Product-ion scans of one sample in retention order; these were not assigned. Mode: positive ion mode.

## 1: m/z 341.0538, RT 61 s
50-100%: 73.047 / 91.058 / 285.009
15-50%: 286.010
4-15%: 268.977 / 270.995

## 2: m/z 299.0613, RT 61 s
50-100%: 299.061
15-50%: 91.058 / 227.040 / 283.029 / 284.030 / 285.029
4-15%: 73.047 / 225.043 / 226.043 / 228.041 / 266.998 / 267.999 / 281.049 / 282.053

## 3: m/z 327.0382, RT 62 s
50-100%: 91.058 / 98.985
15-50%: 73.047 / 268.978 / 285.009
4-15%: 269.978 / 270.994

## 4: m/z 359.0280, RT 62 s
50-100%: 91.058
15-50%: 73.047 / 359.028
4-15%: 93.055 / 287.006 / 342.996 / 343.997 / 344.977

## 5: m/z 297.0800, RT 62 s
50-100%: 91.058 / 225.043
15-50%: 73.047 / 226.043 / 227.040 / 281.050 / 283.030
4-15%: 92.057 / 227.021 / 266.999 / 282.049 / 284.030

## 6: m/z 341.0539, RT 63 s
50-100%: 73.047 / 91.058 / 285.009
15-50%: 286.009
4-15%: 268.977 / 270.997 / 287.006

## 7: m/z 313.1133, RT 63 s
50-100%: 91.058 / 239.094
15-50%: 73.047 / 225.042 / 240.096 / 241.092 / 268.977
4-15%: 221.084 / 226.043 / 227.021 / 227.041 / 254.962 / 270.995 / 285.010

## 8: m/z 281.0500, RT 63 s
50-100%: 149.023
15-50%: 91.058 / 150.027 / 225.043
4-15%: 57.071 / 73.047 / 226.043 / 227.022 / 266.998 / 268.977 / 281.050

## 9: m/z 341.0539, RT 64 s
50-100%: 73.047 / 91.058
15-50%: 285.009 / 286.009
4-15%: 74.047 / 92.056 / 93.055 / 268.977 / 269.978 / 287.007

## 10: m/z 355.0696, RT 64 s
50-100%: 91.058
15-50%: 73.047 / 285.009
4-15%: 92.057 / 93.055 / 286.009 / 287.006 / 324.985 / 342.996

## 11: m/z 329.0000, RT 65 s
50-100%: 98.985
15-50%: 73.047 / 91.058
4-15%: 174.992 / 268.978 / 269.978 / 270.998 / 285.009 / 286.009

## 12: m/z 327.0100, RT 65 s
50-100%: 91.058 / 98.985
15-50%: 73.047 / 268.978 / 285.009
4-15%: 174.992 / 269.978 / 270.995 / 286.009 / 289.004

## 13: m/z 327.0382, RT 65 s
50-100%: 91.058 / 98.985
15-50%: 73.047 / 268.978
4-15%: 269.978 / 270.996 / 285.009

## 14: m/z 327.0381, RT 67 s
50-100%: 98.985
15-50%: 91.058
4-15%: 73.047 / 268.978 / 269.978 / 285.009

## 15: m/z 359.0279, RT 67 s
50-100%: 91.058
15-50%: 73.047 / 359.028
4-15%: 92.056 / 92.061 / 93.055 / 325.987 / 342.997 / 343.997 / 344.977

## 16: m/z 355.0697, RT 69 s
50-100%: 91.058
15-50%: 73.047
4-15%: 92.057 / 285.009 / 286.009 / 287.007 / 324.985 / 342.997

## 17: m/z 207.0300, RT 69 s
50-100%: 91.058 / 149.023
15-50%: 73.047
4-15%: 57.071 / 89.060 / 95.086 / 116.053 / 150.027 / 161.082 / 207.031

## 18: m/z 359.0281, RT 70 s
50-100%: 91.058
15-50%: 73.047 / 344.972
4-15%: 92.057 / 93.055 / 285.008 / 342.997 / 343.994 / 345.977 / 346.974 / 359.027

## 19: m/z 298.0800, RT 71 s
50-100%: 91.058 / 225.043 / 226.043 / 227.040 / 283.029
15-50%: 73.047 / 266.998 / 281.050 / 284.031 / 285.029
4-15%: 92.057 / 93.055 / 228.041 / 282.051

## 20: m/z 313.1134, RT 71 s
50-100%: 91.058
15-50%: 73.047 / 225.043 / 240.095 / 241.092 / 268.978
4-15%: 226.043 / 227.021 / 227.041 / 239.095 / 254.962 / 269.978 / 270.997 / 285.011

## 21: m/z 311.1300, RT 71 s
50-100%: 239.095
15-50%: 91.058 / 221.084 / 225.043 / 240.095
4-15%: 73.047 / 226.043 / 241.092 / 268.978 / 270.995 / 285.008

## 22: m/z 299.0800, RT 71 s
50-100%: 91.058 / 225.043 / 227.040 / 283.028 / 284.029
15-50%: 73.047 / 93.054 / 226.043 / 228.040 / 266.998 / 281.050 / 282.050 / 285.030
4-15%: 268.977

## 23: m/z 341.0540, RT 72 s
50-100%: 73.047 / 91.058 / 285.009
15-50%: 286.009
4-15%: 268.978 / 270.995

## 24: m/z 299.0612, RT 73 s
50-100%: 299.061
15-50%: 91.058 / 227.040 / 283.029 / 284.030 / 285.029
4-15%: 73.047 / 225.042 / 226.044 / 228.041 / 266.998 / 281.050 / 282.050
0-4%: 265.019

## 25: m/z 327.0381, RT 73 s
50-100%: 91.058 / 98.985
15-50%: 73.047 / 268.978 / 285.009
4-15%: 269.978 / 270.995 / 271.994 / 286.009 / 289.004

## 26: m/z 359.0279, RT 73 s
50-100%: 91.058
15-50%: 73.047
4-15%: 93.055 / 342.997 / 343.997 / 344.978 / 359.027

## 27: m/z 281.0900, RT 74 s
50-100%: 149.023
15-50%: 91.058 / 150.027 / 225.043
4-15%: 57.071 / 73.047 / 226.043 / 227.022 / 266.999 / 268.978

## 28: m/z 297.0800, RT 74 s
50-100%: 91.058 / 225.043
15-50%: 73.047 / 226.043 / 227.041 / 281.050 / 283.030
4-15%: 227.021 / 228.020 / 266.998 / 284.031

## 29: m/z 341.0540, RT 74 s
50-100%: 73.047 / 91.058 / 285.009
15-50%: 286.009
4-15%: 92.056 / 268.977 / 270.997 / 287.007

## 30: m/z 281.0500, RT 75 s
50-100%: 149.023
15-50%: 150.027 / 225.042
4-15%: 57.071 / 73.047 / 91.058 / 226.043 / 227.022 / 266.998 / 268.977 / 281.050

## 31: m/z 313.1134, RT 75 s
50-100%: 91.058 / 239.095
15-50%: 73.047 / 225.043 / 240.095 / 241.092 / 268.978
4-15%: 221.084 / 226.042 / 227.022 / 227.040 / 254.962 / 270.995 / 289.003

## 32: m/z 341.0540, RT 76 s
50-100%: 73.047 / 91.058
15-50%: 285.009 / 286.009 / 287.007
4-15%: 74.047 / 92.057 / 93.055 / 268.977 / 269.979

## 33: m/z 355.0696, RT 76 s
50-100%: 91.058
15-50%: 73.047
4-15%: 285.009 / 286.010 / 287.006 / 342.996

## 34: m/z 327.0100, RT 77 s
50-100%: 91.058 / 98.985
15-50%: 73.047 / 268.978 / 285.009
4-15%: 174.992 / 269.978 / 270.995 / 286.009 / 289.004

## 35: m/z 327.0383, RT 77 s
50-100%: 91.058 / 98.985
15-50%: 73.047 / 268.978
4-15%: 269.979 / 270.996 / 285.009

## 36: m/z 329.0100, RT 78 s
50-100%: 98.985
15-50%: 91.058
4-15%: 73.047 / 174.992 / 268.978 / 269.979 / 270.997 / 285.009 / 286.009

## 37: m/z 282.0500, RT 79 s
50-100%: 225.043
15-50%: 73.047 / 91.058 / 149.023 / 150.027 / 226.043 / 227.022 / 266.998 / 268.978
4-15%: 57.071 / 151.028 / 211.027 / 227.041 / 282.050

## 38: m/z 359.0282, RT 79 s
50-100%: 91.058
15-50%: 73.047
4-15%: 93.055 / 342.996 / 343.998 / 344.971 / 359.028

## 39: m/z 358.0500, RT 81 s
50-100%: 91.058
15-50%: 73.048
4-15%: 93.055 / 285.009 / 286.010 / 287.006 / 324.986 / 342.997 / 343.998 / 344.972

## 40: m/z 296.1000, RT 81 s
50-100%: 91.058 / 225.043
15-50%: 73.047 / 226.043 / 283.030
4-15%: 227.021 / 227.041 / 281.050

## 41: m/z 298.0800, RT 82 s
50-100%: 91.058 / 225.043 / 226.043 / 227.040 / 283.029
15-50%: 73.047 / 281.050 / 284.030 / 285.029
4-15%: 93.055 / 228.041 / 265.019 / 266.998 / 282.050

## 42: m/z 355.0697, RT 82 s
50-100%: 91.058
15-50%: 73.047
4-15%: 92.057 / 285.009 / 286.009 / 287.007 / 324.985 / 342.997

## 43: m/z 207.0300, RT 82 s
50-100%: 91.058 / 149.023
15-50%: 73.047
4-15%: 57.071 / 89.060 / 92.057 / 109.101 / 114.074 / 116.053 / 150.027 / 161.082 / 207.031

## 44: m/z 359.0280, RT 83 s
50-100%: 91.058
15-50%: 73.047 / 93.055
4-15%: 92.057 / 92.061 / 344.973 / 345.978 / 346.973 / 359.029

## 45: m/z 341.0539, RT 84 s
50-100%: 73.047 / 91.058 / 285.009
15-50%: 286.010
4-15%: 268.978 / 270.995 / 324.987

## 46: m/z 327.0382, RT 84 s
50-100%: 91.058 / 98.985
15-50%: 73.047 / 268.978 / 285.009
4-15%: 269.977 / 270.994 / 286.010 / 289.004

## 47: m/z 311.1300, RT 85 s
50-100%: 239.095
15-50%: 91.058 / 221.084 / 225.043 / 240.095
4-15%: 73.047 / 226.043 / 241.092 / 268.978 / 270.995

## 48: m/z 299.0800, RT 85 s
50-100%: 91.058 / 227.040 / 283.029 / 284.030
15-50%: 73.047 / 225.043 / 226.043 / 266.998 / 281.050 / 282.050 / 285.030
4-15%: 93.055 / 228.041 / 268.978

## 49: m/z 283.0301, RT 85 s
50-100%: 91.058 / 225.043 / 268.977 / 283.030
15-50%: 73.047 / 226.043 / 227.021 / 266.998 / 269.978
4-15%: 69.070 / 227.039 / 265.018 / 267.998 / 281.051

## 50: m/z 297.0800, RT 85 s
50-100%: 91.058 / 225.043
15-50%: 73.047 / 226.043 / 227.040 / 281.050 / 283.030
4-15%: 227.021 / 266.999 / 268.977 / 282.050 / 284.030

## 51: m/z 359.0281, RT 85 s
50-100%: 91.058
15-50%: 73.047 / 359.028
4-15%: 93.055 / 287.007 / 324.986 / 342.996 / 343.996 / 344.978

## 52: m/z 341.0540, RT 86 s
50-100%: 73.047 / 91.058 / 285.009
15-50%: 286.010
4-15%: 92.057 / 268.977 / 287.007

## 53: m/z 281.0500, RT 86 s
50-100%: 149.023
15-50%: 150.027 / 225.043
4-15%: 57.071 / 73.047 / 91.058 / 226.043 / 227.022 / 266.999 / 268.977 / 281.050

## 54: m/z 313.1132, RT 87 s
50-100%: 91.058 / 225.043 / 239.095
15-50%: 73.047 / 240.095 / 241.092 / 268.978
4-15%: 92.057 / 221.084 / 226.043 / 254.962 / 270.996 / 285.010 / 289.004

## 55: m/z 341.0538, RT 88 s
50-100%: 73.047 / 91.058
15-50%: 285.009 / 286.009
4-15%: 93.055 / 268.977 / 287.007

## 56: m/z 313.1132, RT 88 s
50-100%: 91.058
15-50%: 73.047 / 225.043 / 240.095 / 241.092 / 268.977
4-15%: 226.043 / 227.021 / 227.041 / 239.094 / 254.962 / 269.977 / 289.003 / 299.061

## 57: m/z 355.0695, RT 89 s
50-100%: 91.058
15-50%: 73.047 / 285.009
4-15%: 286.010 / 287.007 / 324.986 / 342.997

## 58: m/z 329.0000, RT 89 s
50-100%: 98.985
15-50%: 73.047 / 91.058
4-15%: 174.992 / 268.978 / 270.998 / 285.009 / 286.009

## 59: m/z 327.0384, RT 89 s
50-100%: 91.058 / 98.985
15-50%: 73.047
4-15%: 268.978 / 269.978 / 270.996 / 285.009

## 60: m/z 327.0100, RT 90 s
50-100%: 91.058 / 98.985
15-50%: 73.047 / 268.978 / 285.009
4-15%: 174.992 / 269.978 / 270.994 / 286.009 / 289.004

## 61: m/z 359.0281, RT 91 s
50-100%: 91.058
15-50%: 73.047 / 359.028
4-15%: 93.055 / 342.994 / 343.995 / 344.978

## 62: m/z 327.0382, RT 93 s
50-100%: 98.985
15-50%: 91.058
4-15%: 73.047 / 268.978 / 269.978 / 285.009

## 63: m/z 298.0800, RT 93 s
50-100%: 91.058 / 225.043 / 226.043 / 227.040 / 283.029
15-50%: 73.047 / 266.998 / 281.050 / 282.050 / 284.030 / 285.030
4-15%: 92.057 / 93.055 / 228.041

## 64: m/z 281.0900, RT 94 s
50-100%: 149.023
15-50%: 91.058 / 150.027 / 225.043
4-15%: 57.071 / 73.047 / 226.043 / 227.021 / 266.998 / 268.978

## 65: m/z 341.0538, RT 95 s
50-100%: 91.058
15-50%: 73.047 / 285.009
4-15%: 268.978 / 286.009 / 303.019

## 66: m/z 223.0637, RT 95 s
50-100%: 155.975 / 177.956
15-50%: 91.058 / 149.023 / 156.984 / 200.972
4-15%: 89.060 / 132.959 / 137.964 / 153.959 / 159.945 / 174.993 / 178.957 / 223.063

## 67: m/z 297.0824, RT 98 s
50-100%: 91.058 / 225.043 / 283.030
15-50%: 226.043 / 227.041 / 284.030
4-15%: 73.047 / 84.960 / 227.021 / 243.901 / 244.883 / 261.912 / 266.998 / 281.050

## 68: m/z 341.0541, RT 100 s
50-100%: 91.058
15-50%: 285.009
4-15%: 73.047 / 92.057 / 268.977 / 286.009 / 287.007 / 303.020

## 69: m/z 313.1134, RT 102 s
50-100%: 91.058 / 225.043
15-50%: 226.043 / 239.094
4-15%: 73.047 / 218.868 / 227.021 / 227.040 / 240.095 / 241.092 / 268.979

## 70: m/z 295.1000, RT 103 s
50-100%: 91.058 / 225.043
15-50%: 226.043
4-15%: 73.047 / 227.022 / 244.886 / 283.030

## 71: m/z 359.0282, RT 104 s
50-100%: 91.058
15-50%: 359.028
4-15%: 73.047 / 92.056 / 93.055 / 98.985 / 324.985 / 342.997 / 343.997 / 344.978

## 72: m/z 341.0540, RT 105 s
50-100%: 91.058
15-50%: 285.009
4-15%: 73.047 / 93.055 / 114.074 / 268.978 / 286.010 / 287.007 / 303.020

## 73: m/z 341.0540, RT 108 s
50-100%: 91.058
15-50%: 285.009
4-15%: 73.047 / 268.978 / 286.010 / 303.020

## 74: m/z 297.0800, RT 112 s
50-100%: 91.058 / 225.043
15-50%: 226.043 / 227.041 / 283.030
4-15%: 73.047 / 92.057 / 227.021 / 243.900 / 244.885 / 261.911 / 268.977 / 281.050 / 284.031

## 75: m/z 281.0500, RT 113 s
50-100%: 149.023
15-50%: 150.027
4-15%: 57.071 / 225.042

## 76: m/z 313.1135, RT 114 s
50-100%: 91.058 / 225.043
15-50%: 226.043 / 239.095
4-15%: 73.048 / 149.023 / 221.084 / 227.022 / 227.041 / 240.094 / 241.091 / 299.062

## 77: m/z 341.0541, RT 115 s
50-100%: 91.058
15-50%: 285.009
4-15%: 73.047 / 92.057 / 268.977 / 286.010 / 287.007 / 303.020

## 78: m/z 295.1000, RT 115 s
50-100%: 91.058 / 225.043
15-50%: 226.043
4-15%: 73.048 / 227.022 / 227.041 / 244.885 / 283.030

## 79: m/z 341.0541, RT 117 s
50-100%: 91.058
15-50%: 285.009
4-15%: 73.047 / 92.056 / 93.055 / 268.978 / 286.009 / 287.007 / 303.020

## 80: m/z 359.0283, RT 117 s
50-100%: 91.058
15-50%: 359.027
4-15%: 73.047 / 93.055 / 98.985 / 342.997 / 343.995 / 344.978

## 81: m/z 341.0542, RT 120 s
50-100%: 91.058
15-50%: 285.009
4-15%: 73.047 / 268.978 / 286.009 / 303.019

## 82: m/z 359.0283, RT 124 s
50-100%: 91.058
15-50%: 359.028
4-15%: 73.047 / 93.055 / 98.985 / 342.997 / 343.997 / 344.978

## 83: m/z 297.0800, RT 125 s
50-100%: 91.058 / 225.043
15-50%: 226.043 / 227.040 / 281.050 / 283.029
4-15%: 73.047 / 227.021 / 243.900 / 244.885 / 261.911 / 266.999 / 268.977 / 284.030

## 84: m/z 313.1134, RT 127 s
50-100%: 91.058 / 225.043
15-50%: 226.043 / 239.094
4-15%: 73.047 / 227.021 / 227.041 / 240.095 / 241.092 / 299.061

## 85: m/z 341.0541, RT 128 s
50-100%: 91.058
15-50%: 285.009
4-15%: 73.047 / 92.057 / 268.978 / 286.009 / 287.007 / 303.020

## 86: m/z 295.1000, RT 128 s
50-100%: 91.058 / 225.043
15-50%: 226.043
4-15%: 73.047 / 227.022 / 243.901 / 281.049 / 283.030

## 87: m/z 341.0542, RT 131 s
50-100%: 91.058
15-50%: 285.009
4-15%: 73.047 / 92.057 / 93.055 / 268.977 / 286.010 / 287.007 / 303.020

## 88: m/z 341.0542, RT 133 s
50-100%: 91.058
15-50%: 285.009
4-15%: 73.048 / 268.978 / 286.009 / 303.020

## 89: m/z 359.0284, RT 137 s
50-100%: 91.058
15-50%: 359.028
4-15%: 73.047 / 93.055 / 342.996 / 343.997 / 344.979

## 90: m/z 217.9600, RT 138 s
50-100%: 84.960 / 194.943
15-50%: 102.971 / 120.981 / 149.012 / 151.028 / 190.952 / 191.059 / 192.977 / 206.966 / 217.960
4-15%: 56.966 / 130.032 / 133.017

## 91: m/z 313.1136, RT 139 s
50-100%: 84.960 / 91.058 / 225.043
15-50%: 102.971 / 120.981 / 216.950 / 226.043 / 232.928 / 234.961 / 239.095 / 267.928
4-15%: 73.047 / 240.095 / 285.940

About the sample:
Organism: Theonella swinhoei
Mass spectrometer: Q Exactive
Preparation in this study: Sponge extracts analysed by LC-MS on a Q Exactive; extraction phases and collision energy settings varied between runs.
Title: Theonella swinhoei (white chemotype)
